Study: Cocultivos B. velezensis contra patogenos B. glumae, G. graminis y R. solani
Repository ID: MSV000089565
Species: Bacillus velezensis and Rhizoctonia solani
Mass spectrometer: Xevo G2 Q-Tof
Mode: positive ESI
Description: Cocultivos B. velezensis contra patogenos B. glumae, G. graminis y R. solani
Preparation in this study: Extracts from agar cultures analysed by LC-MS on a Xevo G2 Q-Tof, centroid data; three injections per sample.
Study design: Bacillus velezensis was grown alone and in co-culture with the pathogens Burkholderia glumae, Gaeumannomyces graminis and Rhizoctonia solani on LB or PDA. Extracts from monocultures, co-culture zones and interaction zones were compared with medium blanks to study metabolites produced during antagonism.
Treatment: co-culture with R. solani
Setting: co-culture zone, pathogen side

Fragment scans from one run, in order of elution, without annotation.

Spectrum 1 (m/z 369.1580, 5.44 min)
73.067=1.000
74.073=0.095
108.043=0.031
117.065=0.034
141.077=0.060
145.053=0.364
156.877=0.043
179.151=0.033
183.127=0.129
201.115=0.393
202.120=0.064
235.206=0.031
287.864=0.045
339.177=0.047

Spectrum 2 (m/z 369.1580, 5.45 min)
132.087=0.050
145.052=0.836
165.856=0.055
195.088=0.031
199.093=0.082
201.116=1.000
202.121=0.138
217.092=0.033
237.107=0.032
268.268=0.038
287.864=0.095
324.324=0.043
324.341=0.034
325.338=0.066

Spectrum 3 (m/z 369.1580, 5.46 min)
73.068=1.000
145.053=0.978
169.049=0.038
201.117=0.474
202.120=0.040
324.338=0.061

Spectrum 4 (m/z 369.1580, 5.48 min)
55.058=0.062
73.068=1.000
145.054=0.796
201.118=0.412
202.124=0.046
287.856=0.036

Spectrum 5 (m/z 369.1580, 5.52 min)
132.088=0.031
145.053=1.000
146.054=0.040
169.050=0.151
201.116=0.898
202.118=0.122
287.857=0.062

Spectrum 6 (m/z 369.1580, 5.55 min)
55.060=0.040
73.068=1.000
74.071=0.058
138.913=0.048
145.053=0.484
146.053=0.037
201.116=0.395
287.863=0.042

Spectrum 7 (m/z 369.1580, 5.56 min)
142.102=0.042
145.052=0.859
150.138=0.060
170.034=0.049
178.082=0.073
201.118=1.000
203.114=0.047
241.123=0.099
251.108=0.066
287.856=0.251
288.875=0.128
294.289=0.049
304.125=0.044
324.332=0.047

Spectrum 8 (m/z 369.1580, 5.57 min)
73.068=1.000
109.106=0.062
115.058=0.063
145.050=0.703
146.055=0.080
151.047=0.068
184.071=0.080
201.118=0.323
202.120=0.167
228.145=0.060
228.164=0.086
270.846=0.153
287.867=0.135
288.852=0.130

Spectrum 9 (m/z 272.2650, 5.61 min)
71.088=0.060
86.065=0.076
87.046=0.114
132.902=0.051
143.076=0.030
212.243=0.412
230.252=1.000
231.258=0.179

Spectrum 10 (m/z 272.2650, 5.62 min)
86.061=0.039
87.047=0.150
132.903=0.033
212.244=0.211
213.248=0.061
230.252=1.000
231.259=0.096
254.253=0.088

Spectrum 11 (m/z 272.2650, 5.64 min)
85.105=0.030
86.061=0.032
87.045=0.052
97.106=0.049
132.171=0.062
132.908=0.044
150.921=0.037
179.113=0.042
212.242=0.293
230.252=1.000
231.256=0.119
254.249=0.128

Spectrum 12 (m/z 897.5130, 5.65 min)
567.302=0.006
897.510=1.000

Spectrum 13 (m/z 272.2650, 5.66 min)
71.090=0.063
86.060=0.098
87.047=0.102
105.073=0.043
121.031=0.100
123.012=0.042
132.909=0.119
142.082=0.054
147.912=0.043
150.913=0.077
171.937=0.046
212.239=0.342
230.252=1.000
231.262=0.081

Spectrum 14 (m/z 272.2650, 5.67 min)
62.064=0.075
71.089=0.095
81.073=0.098
87.043=0.134
91.055=0.139
105.075=0.085
132.911=0.080
147.916=0.102
149.084=0.088
150.921=0.234
168.933=0.076
212.240=0.377
230.253=1.000
231.259=0.243

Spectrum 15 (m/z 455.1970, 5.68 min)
73.071=0.211
79.056=0.081
101.063=0.096
109.026=0.089
135.046=0.076
143.088=0.083
143.113=0.120
151.043=0.122
156.010=0.111
169.053=0.091
201.118=1.000
209.112=0.170
255.161=0.118
269.112=0.100

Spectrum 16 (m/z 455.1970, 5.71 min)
71.052=0.078
73.068=0.156
101.063=0.127
117.015=0.092
123.043=0.155
143.112=0.413
143.823=0.091
145.054=0.327
201.118=1.000
202.119=0.322
223.098=0.097
241.109=0.239
269.104=0.089
338.826=0.131

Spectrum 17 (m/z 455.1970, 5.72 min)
143.106=0.047
145.051=0.649
162.103=0.065
167.032=0.056
169.051=0.184
197.048=0.058
201.114=1.000
202.113=0.074
241.101=0.082
241.117=0.048
267.090=0.054
269.102=0.315
270.109=0.131
385.177=0.064

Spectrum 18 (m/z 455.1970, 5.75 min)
73.068=0.236
115.078=0.045
143.109=0.242
145.055=0.467
151.037=0.046
167.037=0.030
169.039=0.039
169.054=0.081
201.118=1.000
202.121=0.091
241.111=0.063
269.105=0.309
313.093=0.131
426.084=0.034

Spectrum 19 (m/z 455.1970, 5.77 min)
143.111=0.114
144.126=0.049
145.052=0.350
151.042=0.059
169.051=0.063
201.116=1.000
202.118=0.053
226.074=0.042
239.098=0.079
241.112=0.141
242.110=0.044
269.104=0.395
313.089=0.157
348.148=0.044

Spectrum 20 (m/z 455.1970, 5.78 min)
73.068=0.337
89.056=0.033
89.065=0.042
143.109=0.139
145.052=0.395
151.041=0.095
169.050=0.132
201.118=1.000
202.119=0.188
221.124=0.035
241.116=0.086
242.116=0.046
269.109=0.240
313.097=0.115

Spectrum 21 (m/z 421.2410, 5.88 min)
77.999=0.048
141.094=0.125
146.985=1.000
162.955=0.087
179.086=0.049
203.047=0.238
221.057=0.477
241.177=0.053
274.133=0.103
311.301=0.067
318.867=0.051
321.146=0.266
348.836=0.057
421.240=0.278

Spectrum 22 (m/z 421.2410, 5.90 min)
141.095=0.105
145.052=0.103
146.985=1.000
147.983=0.054
156.088=0.058
162.138=0.058
221.061=0.260
222.747=0.068
241.062=0.153
245.125=0.066
319.197=0.064
321.148=0.313
322.004=0.072
322.146=0.099

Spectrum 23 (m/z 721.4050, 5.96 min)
111.048=0.019
156.079=0.046
172.064=0.014
186.094=0.018
199.099=0.027
200.108=0.032
214.120=0.035
215.093=0.029
227.132=0.015
243.129=0.016
244.136=0.024
674.323=0.013
683.392=0.017
721.401=1.000

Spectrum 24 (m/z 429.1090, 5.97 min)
71.055=0.092
73.069=0.189
83.051=0.072
99.083=0.119
119.049=0.075
151.041=0.139
154.988=0.080
173.074=0.459
173.088=1.000
181.090=0.092
241.063=0.095
325.334=0.169
329.183=0.157
330.804=0.075

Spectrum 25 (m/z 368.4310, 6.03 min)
60.084=0.036
95.087=0.066
101.025=0.037
105.073=0.043
107.122=0.062
109.109=0.037
120.023=0.063
177.053=0.062
208.073=0.050
270.854=0.138
287.853=0.112
289.853=0.062
324.325=0.062
368.432=1.000

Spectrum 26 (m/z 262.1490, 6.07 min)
131.079=0.078
132.084=0.032
186.094=0.198
187.104=0.167
188.110=0.039
203.132=0.125
203.147=0.077
206.088=0.057
232.100=0.110
233.109=0.071
246.118=1.000
247.122=0.396
248.127=0.121
262.149=0.236

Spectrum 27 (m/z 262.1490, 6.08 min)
131.053=0.065
145.093=0.088
146.066=0.045
146.101=0.143
172.076=0.051
186.096=0.194
187.102=0.130
188.107=0.056
200.109=0.051
203.130=0.086
232.100=0.141
246.119=1.000
247.122=0.531
262.151=0.444

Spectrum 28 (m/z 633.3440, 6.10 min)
107.079=0.042
111.042=0.044
126.056=0.029
137.031=0.051
169.052=0.040
199.099=0.034
214.123=0.049
215.087=0.032
265.265=0.037
271.058=0.034
430.432=0.026
437.750=0.026
527.726=0.051
633.348=1.000

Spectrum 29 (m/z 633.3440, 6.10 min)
106.056=0.043
109.094=0.062
137.066=0.059
155.069=0.060
186.085=0.055
199.103=0.040
215.100=0.125
222.215=0.053
243.129=0.040
287.152=0.047
288.279=0.044
307.097=0.040
377.184=0.047
633.351=1.000

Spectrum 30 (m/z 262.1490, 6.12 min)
145.095=0.081
146.062=0.100
160.083=0.049
162.114=0.049
180.107=0.079
186.092=0.106
187.107=0.134
202.119=0.125
203.145=0.071
206.087=0.088
233.106=0.058
246.116=1.000
247.126=0.235
262.145=0.151

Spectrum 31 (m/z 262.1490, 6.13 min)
145.093=0.074
146.102=0.116
163.119=0.094
172.082=0.106
173.090=0.118
186.099=0.088
187.111=0.110
193.092=0.128
203.126=0.086
205.074=0.160
232.102=0.194
246.115=1.000
247.128=0.596
262.148=0.285

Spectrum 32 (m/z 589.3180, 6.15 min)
97.034=0.021
111.046=0.038
142.071=0.061
171.067=0.117
176.926=0.020
199.097=0.021
208.118=0.023
220.105=0.026
244.126=0.020
337.170=0.062
343.128=0.024
353.094=0.026
422.223=0.020
589.325=1.000

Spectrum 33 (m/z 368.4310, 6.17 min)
71.088=0.141
92.062=0.057
95.086=0.158
97.111=0.070
142.155=0.057
148.086=0.059
177.949=0.082
198.941=0.070
224.075=0.074
287.845=0.106
287.858=0.125
324.329=0.116
361.405=0.061
368.432=1.000

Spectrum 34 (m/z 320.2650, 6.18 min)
77.039=0.207
88.043=0.085
109.107=0.055
117.074=0.056
132.903=0.078
133.914=0.198
142.132=0.069
147.913=0.149
149.910=1.000
150.913=0.144
167.921=0.810
168.926=0.177
185.923=0.148
227.885=0.123

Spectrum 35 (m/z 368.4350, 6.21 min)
77.042=0.080
85.094=0.213
91.059=0.154
107.091=0.086
123.085=0.092
167.070=0.050
183.936=0.063
258.125=0.065
276.863=0.051
287.870=0.077
305.873=0.071
326.345=0.079
326.396=0.094
368.432=1.000

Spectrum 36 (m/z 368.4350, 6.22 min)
81.075=0.060
85.107=0.036
91.060=0.036
95.087=0.075
115.080=0.065
141.079=0.137
143.095=0.062
145.113=0.060
200.078=0.070
214.882=0.033
269.856=0.031
287.853=0.074
333.294=0.032
368.435=1.000

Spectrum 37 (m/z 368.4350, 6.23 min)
73.027=0.046
93.069=0.078
97.108=0.059
107.088=0.107
108.091=0.045
112.148=0.040
115.058=0.053
121.101=0.040
131.095=0.102
132.081=0.075
170.112=0.043
180.865=0.043
322.279=0.140
368.435=1.000

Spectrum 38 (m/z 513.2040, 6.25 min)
73.068=0.115
74.070=0.113
81.076=0.064
132.059=0.111
135.123=0.125
164.924=0.132
201.114=1.000
251.114=0.072
269.257=0.121
278.108=0.072
310.153=0.106
323.128=0.068
456.798=0.162
513.196=0.074

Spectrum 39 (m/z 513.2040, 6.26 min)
73.068=0.344
89.063=0.118
111.047=0.087
145.054=0.377
149.139=0.314
201.116=1.000
241.103=0.094
267.085=0.219
324.991=0.083
351.251=0.099
362.246=0.078
461.935=0.068
473.276=0.083
513.202=0.099

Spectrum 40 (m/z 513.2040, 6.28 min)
73.067=0.435
145.054=0.358
169.046=0.100
195.109=0.074
201.116=1.000
202.124=0.113
241.113=0.077
265.072=0.072
265.104=0.327
269.112=0.125
313.090=0.176
440.198=0.105
456.812=0.079
459.103=0.095

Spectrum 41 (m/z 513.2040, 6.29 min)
73.068=0.494
93.038=0.156
99.002=0.103
114.062=0.097
117.063=0.090
121.069=0.064
145.051=0.288
170.054=0.116
201.116=1.000
202.118=0.156
223.108=0.092
269.102=0.290
313.091=0.181
369.179=0.095

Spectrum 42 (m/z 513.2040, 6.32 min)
73.068=0.326
145.053=0.615
151.037=0.070
152.038=0.059
201.114=1.000
212.065=0.038
213.039=0.060
219.059=0.065
260.120=0.034
269.102=0.040
269.249=0.076
313.095=0.041
341.099=0.040
365.202=0.038

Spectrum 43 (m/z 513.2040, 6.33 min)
55.050=0.099
55.059=0.055
73.068=0.333
145.052=0.474
151.042=0.054
169.049=0.103
197.050=0.059
201.116=1.000
202.112=0.053
202.130=0.067
217.078=0.055
238.874=0.056
269.103=0.121
367.143=0.053

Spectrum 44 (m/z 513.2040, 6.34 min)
139.032=0.072
145.053=0.387
151.039=0.050
169.056=0.042
198.052=0.061
201.117=1.000
202.114=0.107
241.113=0.086
269.102=0.039
313.101=0.045
327.151=0.057
456.802=0.066

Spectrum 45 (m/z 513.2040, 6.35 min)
73.068=0.285
145.052=0.484
169.051=0.034
171.090=0.040
201.117=1.000
202.120=0.094
241.104=0.042
269.110=0.113
313.097=0.083

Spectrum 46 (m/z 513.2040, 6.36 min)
145.054=0.350
146.055=0.041
169.054=0.067
201.116=1.000
202.118=0.096
213.036=0.037
269.105=0.102
313.089=0.046

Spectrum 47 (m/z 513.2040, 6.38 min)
145.054=0.291
169.053=0.043
201.117=1.000
202.123=0.066
241.110=0.047
269.099=0.115
272.098=0.065
313.099=0.083

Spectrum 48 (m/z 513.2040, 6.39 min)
73.068=0.341
145.053=0.286
151.041=0.047
169.056=0.051
197.048=0.042
201.117=1.000
202.119=0.068
269.103=0.035
305.877=0.041

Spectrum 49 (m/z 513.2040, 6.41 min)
145.054=0.415
151.040=0.070
181.113=0.075
197.051=0.160
197.153=0.060
201.119=1.000
269.108=0.127
281.098=0.168
313.102=0.062
314.090=0.055
339.292=0.057
426.186=0.059
474.808=0.060
513.197=0.074

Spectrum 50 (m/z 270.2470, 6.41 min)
70.068=0.112
79.056=0.065
81.074=0.100
82.073=0.085
83.090=0.081
85.106=0.070
88.078=1.000
93.074=0.056
111.089=0.063
120.958=0.062
123.122=0.042
144.045=0.090
162.006=0.053
215.085=0.120

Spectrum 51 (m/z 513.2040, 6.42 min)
73.066=0.209
85.105=0.047
106.088=0.088
107.086=0.047
145.055=0.238
167.029=0.046
175.025=0.118
201.116=1.000
202.118=0.072
204.069=0.070
206.051=0.066
269.107=0.080
271.143=0.053
389.810=0.059

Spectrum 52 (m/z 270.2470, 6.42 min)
68.052=0.070
70.065=0.110
88.078=1.000
89.962=0.072
91.057=0.126
97.067=0.104
97.104=0.067
97.115=0.082
107.090=0.081
120.956=0.068
121.034=0.134
132.909=0.045
173.132=0.073
238.026=0.106

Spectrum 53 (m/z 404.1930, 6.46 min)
91.060=0.178
103.058=1.000
105.075=0.122
106.057=0.106
107.054=0.286
129.074=0.153
131.051=0.193
132.090=0.231
195.121=0.085
210.132=0.177
228.138=0.094
256.138=0.122
299.996=0.118
347.173=0.102

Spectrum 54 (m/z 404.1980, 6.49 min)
79.058=0.245
91.059=0.121
103.059=1.000
105.072=0.135
107.053=0.171
129.074=0.184
131.053=0.183
132.088=0.318
141.074=0.097
154.088=0.105
194.113=0.089
210.136=0.391
228.148=0.080
256.143=0.154

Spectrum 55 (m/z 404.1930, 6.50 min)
79.051=0.140
91.059=0.080
103.058=1.000
107.056=0.190
129.068=0.087
131.056=0.080
132.081=0.171
183.127=0.078
193.103=0.190
195.108=0.123
210.135=0.117
228.132=0.135
228.148=0.227
256.135=0.137

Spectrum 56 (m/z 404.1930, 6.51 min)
91.055=0.148
103.058=1.000
104.060=0.176
107.049=0.191
129.072=0.141
131.054=0.109
132.086=0.146
141.073=0.111
195.109=0.133
210.133=0.404
228.146=0.271
238.134=0.363
250.188=0.119
256.136=0.334

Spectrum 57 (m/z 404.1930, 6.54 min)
88.047=0.087
91.056=0.144
103.057=1.000
107.052=0.220
115.056=0.095
132.084=0.217
151.081=0.128
164.967=0.090
180.084=0.116
191.008=0.128
193.110=0.085
195.109=0.079
210.131=0.330
228.141=0.103

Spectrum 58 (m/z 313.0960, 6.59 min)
66.038=0.092
73.068=1.000
88.075=0.061
93.075=0.085
96.965=0.183
108.029=0.103
109.035=0.082
110.106=0.059
112.954=0.099
145.055=0.301
201.118=0.143
211.875=0.075
241.117=0.094
284.237=0.061

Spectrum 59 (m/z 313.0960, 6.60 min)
55.057=0.039
73.069=1.000
109.066=0.039
112.958=0.055
120.089=0.039
121.070=0.040
138.064=0.039
145.052=0.307
148.087=0.048
196.997=0.047
201.107=0.124
228.946=0.077
273.905=0.040
298.325=0.045

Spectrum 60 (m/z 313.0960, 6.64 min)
73.068=1.000
88.079=0.053
109.057=0.053
110.064=0.095
118.063=0.061
120.087=0.116
130.069=0.067
143.898=0.037
145.054=0.347
167.063=0.039
201.120=0.075
211.871=0.048
245.228=0.131
296.299=0.054

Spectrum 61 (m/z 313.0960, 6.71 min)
55.057=0.070
73.067=1.000
101.068=0.057
145.054=0.576
201.118=0.133
202.119=0.037
211.142=0.037

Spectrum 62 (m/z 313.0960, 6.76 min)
57.071=0.037
73.067=1.000
74.071=0.107
88.080=0.031
135.042=0.040
145.055=0.281
201.119=0.053
296.071=0.066

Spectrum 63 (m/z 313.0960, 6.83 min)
55.056=0.031
73.069=1.000
74.072=0.056
123.054=0.048
145.055=0.391
201.116=0.185
209.034=0.047

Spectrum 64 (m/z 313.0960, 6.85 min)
55.058=0.073
73.068=1.000
74.071=0.043
79.060=0.064
89.945=0.030
91.057=0.044
112.961=0.056
145.047=0.224
201.116=0.145
207.135=0.095
229.890=0.125

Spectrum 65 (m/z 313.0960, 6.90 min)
55.052=0.038
73.068=1.000
74.068=0.125
88.080=0.031
91.058=0.071
113.967=0.047
145.052=0.300
178.086=0.066
194.086=0.034
201.118=0.085
212.878=0.051

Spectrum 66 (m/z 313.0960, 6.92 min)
73.067=1.000
88.082=0.074
89.943=0.074
101.065=0.073
105.066=0.068
109.031=0.074
112.957=0.048
136.042=0.080
145.055=0.389
146.061=0.128
147.049=0.147
198.078=0.131
211.874=0.128
298.315=0.133

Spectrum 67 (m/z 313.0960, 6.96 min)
55.058=0.117
73.068=1.000
74.075=0.055
91.061=0.055
93.074=0.055
106.084=0.058
136.042=0.107
145.053=0.362
201.115=0.055
202.117=0.055
211.878=0.127
212.880=0.175
229.888=0.060
242.119=0.154

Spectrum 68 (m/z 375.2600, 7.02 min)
133.986=0.031
149.024=0.033
155.090=0.025
185.096=0.038
187.071=0.026
213.896=0.031
221.152=0.028
221.857=0.060
228.779=0.042
245.279=0.024
248.104=0.026
249.110=0.131
348.032=0.045
375.258=1.000

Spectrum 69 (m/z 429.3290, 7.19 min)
107.053=0.059
109.106=0.059
119.089=0.088
135.052=0.081
146.075=0.073
151.075=0.051
201.067=0.051
261.144=0.283
264.267=0.059
325.367=0.055
347.826=0.187
351.795=0.073
386.205=0.059
429.329=1.000

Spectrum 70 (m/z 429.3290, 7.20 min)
120.985=0.037
138.996=0.040
187.031=0.044
224.118=0.044
227.083=0.040
285.057=0.050
287.857=0.086
296.107=0.049
298.035=0.066
325.335=0.086
347.823=0.097
348.820=0.120
390.305=0.039
429.331=1.000

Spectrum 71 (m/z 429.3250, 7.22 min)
81.072=0.045
91.060=0.052
111.094=0.078
116.064=0.075
141.074=0.056
188.077=0.056
195.177=0.054
221.138=0.079
281.816=0.046
320.299=0.056
324.342=0.054
325.329=0.186
346.848=0.046
429.328=1.000

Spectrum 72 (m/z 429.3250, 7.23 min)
79.060=0.184
98.103=0.046
130.085=0.053
145.035=0.072
169.003=0.044
189.025=0.046
189.104=0.050
197.051=0.073
214.095=0.050
269.107=0.061
318.806=0.048
347.828=0.239
371.298=0.050
429.326=1.000

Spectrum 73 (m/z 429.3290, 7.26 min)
86.098=0.056
91.057=0.056
92.985=0.073
105.077=0.056
133.104=0.063
139.005=0.071
152.124=0.071
168.057=0.058
175.083=0.214
220.925=0.066
271.085=0.073
311.301=0.066
325.342=0.071
429.333=1.000

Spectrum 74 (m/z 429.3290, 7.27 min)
119.990=0.077
120.979=0.139
125.103=0.065
135.121=0.065
136.070=0.065
138.994=0.077
146.065=0.077
197.079=0.158
273.303=0.077
283.155=0.065
285.854=0.223
347.823=0.616
412.071=0.069
429.331=1.000

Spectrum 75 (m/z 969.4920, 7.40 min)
271.165=0.076
273.132=0.067
578.315=0.147
703.395=0.092
836.464=0.103
879.464=0.058
881.514=0.285
882.504=0.185
897.508=1.000
898.508=0.514
899.514=0.124
925.486=0.155
925.536=0.086
926.492=0.166

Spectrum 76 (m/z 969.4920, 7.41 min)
227.131=0.058
287.152=0.095
631.383=0.084
703.372=0.063
778.329=0.060
835.465=0.068
836.485=0.075
881.517=0.397
882.518=0.116
897.506=1.000
898.504=0.702
899.538=0.119
925.506=0.298
926.509=0.166

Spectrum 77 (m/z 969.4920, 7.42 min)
117.016=0.051
230.111=0.068
315.178=0.058
835.481=0.138
881.496=0.343
881.578=0.095
882.518=0.166
897.499=1.000
898.497=0.452
899.489=0.081
925.489=0.169
925.543=0.099
926.510=0.110
956.066=0.074

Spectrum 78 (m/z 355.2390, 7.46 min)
91.057=0.305
105.074=0.335
107.085=0.117
119.055=0.149
119.090=0.642
133.097=0.150
137.099=0.320
147.046=0.384
147.079=0.219
161.100=0.217
175.082=0.792
176.087=0.186
177.133=0.597
191.112=1.000

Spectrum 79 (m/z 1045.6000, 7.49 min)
189.228=0.007
200.105=0.026
214.123=0.015
271.158=0.010
287.163=0.007
331.172=0.012
331.193=0.008
347.171=0.007
507.283=0.008
567.285=0.012
584.857=0.008
595.339=0.026
612.336=0.007
1045.605=1.000

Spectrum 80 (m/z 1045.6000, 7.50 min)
111.044=0.008
213.107=0.006
271.160=0.007
271.172=0.020
287.158=0.014
435.252=0.009
479.236=0.007
507.290=0.012
579.335=0.009
595.336=0.025
611.327=0.008
622.181=0.008
733.752=0.008
1045.604=1.000

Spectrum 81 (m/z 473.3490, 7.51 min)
81.073=0.098
95.087=0.164
105.075=0.058
109.103=0.060
121.101=0.060
127.854=0.100
132.094=0.058
147.080=0.067
161.104=0.073
184.208=0.093
214.126=0.104
327.205=0.100
435.173=0.133
473.354=1.000

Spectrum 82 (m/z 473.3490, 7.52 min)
81.075=0.074
85.035=0.079
95.093=0.041
113.104=0.051
137.030=0.044
137.969=0.051
149.144=0.069
168.874=0.045
223.097=0.094
271.188=0.153
310.043=0.069
348.160=0.047
367.127=0.074
473.355=1.000

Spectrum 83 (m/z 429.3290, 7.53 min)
73.067=0.076
109.111=0.115
116.039=0.093
201.117=0.054
287.849=0.060
301.204=0.094
326.972=0.076
332.806=0.054
347.831=0.058
348.802=0.080
348.827=0.055
356.026=0.057
385.156=0.097
429.327=1.000

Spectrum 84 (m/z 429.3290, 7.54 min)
93.072=0.042
101.055=0.237
105.070=0.065
111.119=0.032
157.111=0.035
206.117=0.039
243.036=0.032
330.823=0.088
332.816=0.042
347.204=0.037
347.807=0.030
347.825=0.081
360.357=0.030
429.323=1.000

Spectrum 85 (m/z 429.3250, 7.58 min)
73.066=0.054
91.062=0.054
93.073=0.054
101.026=0.070
138.097=0.061
196.918=0.067
217.066=0.063
242.064=0.105
297.242=0.058
327.990=0.054
330.831=0.054
350.825=0.054
403.112=0.058
429.322=1.000

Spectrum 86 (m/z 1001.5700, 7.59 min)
169.089=0.007
199.101=0.012
200.101=0.008
213.113=0.013
214.126=0.009
243.126=0.015
479.258=0.008
491.274=0.015
517.334=0.010
560.611=0.016
567.310=0.020
616.335=0.009
980.094=0.013
1001.574=1.000

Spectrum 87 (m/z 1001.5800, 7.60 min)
141.048=0.015
170.094=0.016
183.101=0.008
214.114=0.013
215.127=0.008
287.150=0.017
348.174=0.010
375.205=0.022
435.814=0.012
444.309=0.017
463.258=0.034
551.305=0.012
999.658=0.019
1001.573=1.000

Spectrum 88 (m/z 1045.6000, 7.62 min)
228.127=0.009
246.099=0.009
257.144=0.010
270.162=0.009
281.063=0.048
375.202=0.019
514.341=0.011
520.276=0.012
567.283=0.023
611.339=0.010
663.985=0.009
945.882=0.040
964.701=0.011
1045.602=1.000

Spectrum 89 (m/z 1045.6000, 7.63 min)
200.113=0.025
214.119=0.033
253.123=0.032
362.191=0.033
504.489=0.047
595.337=0.026
611.339=0.022
613.351=0.066
700.631=0.018
773.893=0.017
865.302=0.018
900.541=0.019
925.491=0.019
1045.598=1.000

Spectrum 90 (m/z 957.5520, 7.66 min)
184.110=0.012
214.125=0.011
244.128=0.017
259.116=0.009
271.166=0.007
287.145=0.008
288.164=0.009
331.181=0.011
375.196=0.015
435.222=0.009
507.288=0.020
523.281=0.011
943.690=0.009
957.545=1.000

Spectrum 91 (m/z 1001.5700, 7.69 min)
183.104=0.017
185.081=0.016
200.101=0.011
227.128=0.022
257.143=0.010
271.158=0.010
273.141=0.012
287.147=0.013
375.209=0.010
391.192=0.015
479.255=0.010
551.298=0.013
567.307=0.012
1001.575=1.000
